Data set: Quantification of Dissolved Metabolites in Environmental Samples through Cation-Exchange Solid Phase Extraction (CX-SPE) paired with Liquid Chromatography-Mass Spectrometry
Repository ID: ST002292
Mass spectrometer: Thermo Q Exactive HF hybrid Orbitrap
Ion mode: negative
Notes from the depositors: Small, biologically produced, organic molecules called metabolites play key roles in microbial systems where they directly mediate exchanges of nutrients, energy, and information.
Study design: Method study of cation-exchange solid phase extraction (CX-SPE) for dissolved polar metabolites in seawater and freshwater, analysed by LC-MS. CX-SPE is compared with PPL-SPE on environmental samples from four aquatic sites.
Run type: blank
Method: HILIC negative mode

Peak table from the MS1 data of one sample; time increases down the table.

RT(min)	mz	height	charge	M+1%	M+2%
2.05	168.030	2.2e5	1	19	-
2.05	199.097	1.9e5	-	-	-
2.05	141.091	1.2e5	-	-	-
2.05	254.104	5.6e4	-	-	-
2.07	212.020	3.5e5	-	-	-
2.07	193.018	2.2e5	-	-	-
2.07	193.087	2.0e5	-	-	-
2.07	258.045	1.8e5	-	-	-
2.07	138.440	1.1e5	-	-	-
2.07	542.717	1.1e5	-	-	-
2.07	64.000	8.0e4	-	-	-
2.07	112.039	7.5e4	-	-	-
2.07	145.029	7.1e4	-	-	-
2.07	172.040	6.0e4	-	-	-
2.07	200.173	4.6e4	-	-	-
2.08	197.006	2.1e5	-	-	-
2.08	229.018	1.5e5	-	-	-
2.08	125.006	1.3e5	-	-	-
2.08	172.991	1.3e5	-	-	-
2.08	147.044	1.2e5	-	-	-
2.08	155.017	1.0e5	-	-	-
2.08	451.330	1.0e5	-	-	-
2.08	173.024	8.2e4	-	-	-
2.08	150.001	7.7e4	-	-	-
2.08	150.049	6.8e4	-	-	-
2.08	328.156	6.6e4	-	-	-
2.08	194.906	6.6e4	-	-	-
2.08	158.061	5.9e4	-	-	-
2.10	186.113	1.9e5	-	-	-
2.10	139.051	8.4e4	-	-	-
2.10	139.076	6.6e4	-	-	-
2.11	131.071	3.6e5	-	-	-
2.11	133.065	2.7e5	-	-	-
2.11	123.067	1.8e5	-	-	-
2.11	214.145	1.7e5	-	-	-
2.11	196.061	1.6e5	-	-	-
2.11	204.066	1.5e5	-	-	-
2.11	152.022	9.5e4	-	-	-
2.11	79.029	7.6e4	-	-	-
2.11	134.059	6.7e4	-	-	-
2.11	152.046	5.8e4	-	-	-
2.13	219.057	2.0e5	2	44	-
2.13	221.155	6.1e4	-	-	-
2.13	188.057	4.7e4	-	-	-
2.14	119.049	2.2e5	-	-	-
2.14	168.103	9.1e4	-	-	-
2.14	637.329	6.4e4	-	-	-
2.14	269.969	6.3e4	-	-	-
2.14	61.006	5.5e4	-	-	-
2.14	227.057	4.6e4	-	-	-
2.14	158.126	4.5e4	-	-	-
2.16	196.025	3.0e5	-	-	-
2.16	61.001	2.9e5	-	-	-
2.16	210.041	2.9e5	-	-	-
2.16	235.061	1.6e5	-	-	-
2.16	154.014	1.4e5	-	-	-
2.16	121.065	1.2e5	-	-	-
2.16	336.402	8.8e4	-	-	-
2.16	358.958	8.5e4	-	-	-
2.16	142.040	8.3e4	-	-	-
2.16	378.146	8.2e4	-	-	-
2.16	224.984	7.8e4	-	-	-
2.16	95.060	6.0e4	-	-	-
2.16	91.039	5.0e4	-	-	-
2.16	184.340	4.7e4	-	-	-
2.16	136.076	4.7e4	-	-	-
2.18	79.956	2.9e5	-	-	-
2.18	90.009	2.7e5	-	-	-
2.18	110.024	1.8e5	-	-	-
2.18	396.080	1.2e5	-	-	-
2.18	220.098	9.8e4	-	-	-
2.18	115.029	9.0e4	-	-	-
2.18	191.093	8.9e4	-	-	-
2.18	239.106	8.6e4	-	-	-
2.18	228.089	8.3e4	-	-	-
2.18	195.066	7.6e4	-	-	-
2.18	227.213	7.3e4	-	-	-
2.18	92.032	6.9e4	-	-	-
2.18	155.035	6.7e4	-	-	-
2.18	266.067	6.6e4	-	-	-
2.18	230.105	6.2e4	-	-	-
2.18	96.969	5.5e4	-	-	-
2.19	137.060	9.9e4	-	-	-
2.19	100.960	9.2e4	-	-	-
2.19	151.092	7.5e4	-	-	-
2.19	135.593	7.1e4	-	-	-
2.19	265.148	6.7e4	-	-	-
2.19	120.045	6.6e4	-	-	-
2.19	136.016	4.5e4	-	-	-
2.21	271.192	1.4e5	-	-	-
2.21	174.970	1.2e5	-	-	-
2.21	255.013	7.4e4	-	-	-
2.21	339.905	5.4e4	-	-	-
2.21	109.941	4.8e4	-	-	-
2.22	225.161	3.4e5	-	-	-
2.22	74.990	2.5e5	-	-	-
2.22	224.015	2.2e5	-	-	-
2.22	195.506	2.1e5	-	-	-
2.22	218.547	1.2e5	-	-	-
2.22	229.051	7.9e4	-	-	-
2.22	240.034	7.1e4	-	-	-
2.22	176.071	6.8e4	-	-	-
2.22	126.030	6.2e4	-	-	-
2.22	224.050	5.8e4	-	-	-
2.22	196.098	5.8e4	-	-	-
2.24	185.082	2.9e5	-	-	-
2.24	115.039	1.7e5	-	-	-
2.24	236.093	1.7e5	-	-	-
2.24	92.021	1.3e5	-	-	-
2.24	160.076	1.0e5	-	-	-
2.25	164.071	3.4e5	-	-	-
2.25	94.029	2.9e5	-	-	-
2.25	220.062	2.8e5	-	-	-
2.25	150.055	2.4e5	-	-	-
2.25	179.071	2.2e5	-	-	-
2.25	155.071	2.2e5	-	-	-
2.25	178.050	2.2e5	-	-	-
2.25	201.113	2.2e5	-	-	-
2.25	119.049	2.1e5	-	-	-
2.25	136.040	1.9e5	-	-	-
2.25	243.067	1.7e5	-	-	-
2.25	127.076	1.6e5	-	-	-
2.25	125.060	1.6e5	-	-	-
2.25	169.050	1.4e5	-	-	-
2.25	113.023	1.4e5	-	-	-
2.25	197.082	1.3e5	-	-	-
2.25	99.081	1.3e5	-	-	-
2.25	189.113	1.3e5	-	-	-
2.25	181.050	1.2e5	-	-	-
2.25	167.071	1.2e5	-	-	-
2.25	217.060	1.2e5	-	-	-
2.25	175.097	1.2e5	-	-	-
2.25	174.056	1.2e5	-	-	-
2.25	139.039	1.2e5	-	-	-
2.25	113.060	1.1e5	-	-	-
2.25	83.049	1.1e5	-	-	-
2.25	153.055	9.7e4	-	-	-
2.25	126.055	9.2e4	-	-	-
2.25	217.108	8.9e4	-	-	-
2.25	172.097	8.8e4	-	-	-
2.25	152.071	8.1e4	-	-	-
2.25	218.082	8.0e4	-	-	-
2.25	99.044	8.0e4	-	-	-
2.25	289.145	7.7e4	-	-	-
2.25	243.034	6.6e4	-	-	-
2.25	151.076	6.5e4	-	-	-
2.25	211.097	6.4e4	-	-	-
2.25	317.140	5.8e4	-	-	-
2.25	178.087	5.7e4	-	-	-
2.25	96.044	5.5e4	-	-	-
2.25	231.088	5.2e4	-	-	-
2.25	68.024	5.1e4	-	-	-
2.25	126.904	5.1e4	-	-	-
2.25	254.104	4.5e4	-	-	-
2.27	226.109	3.4e5	-	-	-
2.27	361.224	3.4e5	-	-	-
2.27	235.025	3.3e5	-	-	-
2.27	170.004	3.2e5	-	-	-
2.27	437.107	2.9e5	-	-	-
2.27	153.981	2.9e5	-	-	-
2.27	213.015	2.8e5	-	-	-
2.27	197.024	2.7e5	-	-	-
2.27	123.044	2.7e5	-	-	-
2.27	127.039	2.6e5	-	-	-
2.27	210.060	2.6e5	1	15	-
2.27	264.088	2.5e5	-	-	-
2.27	137.035	2.2e5	-	-	-
2.27	241.145	2.2e5	-	-	-
2.27	141.055	1.8e5	-	-	-
2.27	151.039	1.8e5	-	-	-
2.27	185.045	1.7e5	-	-	-
2.27	170.082	1.7e5	-	-	-
2.27	215.525	1.5e5	-	-	-
2.27	208.061	1.5e5	-	-	-
2.27	203.093	1.4e5	-	-	-
2.27	148.076	1.4e5	-	-	-
2.27	275.130	1.4e5	-	-	-
2.27	171.029	1.2e5	-	-	-
2.27	203.129	1.2e5	-	-	-
2.27	227.093	1.2e5	-	-	-
2.27	233.103	1.2e5	-	-	-
2.27	234.077	1.1e5	-	-	-
2.27	201.077	1.1e5	-	-	-
2.27	215.093	1.0e5	-	-	-
2.27	111.044	1.0e5	-	-	-
2.27	180.052	1.0e5	-	-	-
2.27	254.013	9.7e4	-	-	-
2.27	97.065	9.0e4	-	-	-
2.27	303.124	8.6e4	-	-	-
2.27	137.027	8.3e4	-	-	-
2.27	147.056	8.3e4	-	-	-
2.27	61.027	8.1e4	-	-	-
2.27	235.098	7.9e4	-	-	-
2.27	71.013	7.8e4	-	-	-
2.27	250.072	7.7e4	-	-	-
2.27	236.057	7.6e4	-	-	-
2.27	229.145	7.0e4	-	-	-
2.27	289.109	6.3e4	-	-	-
2.27	240.089	6.0e4	-	-	-
2.27	183.011	5.7e4	-	-	-
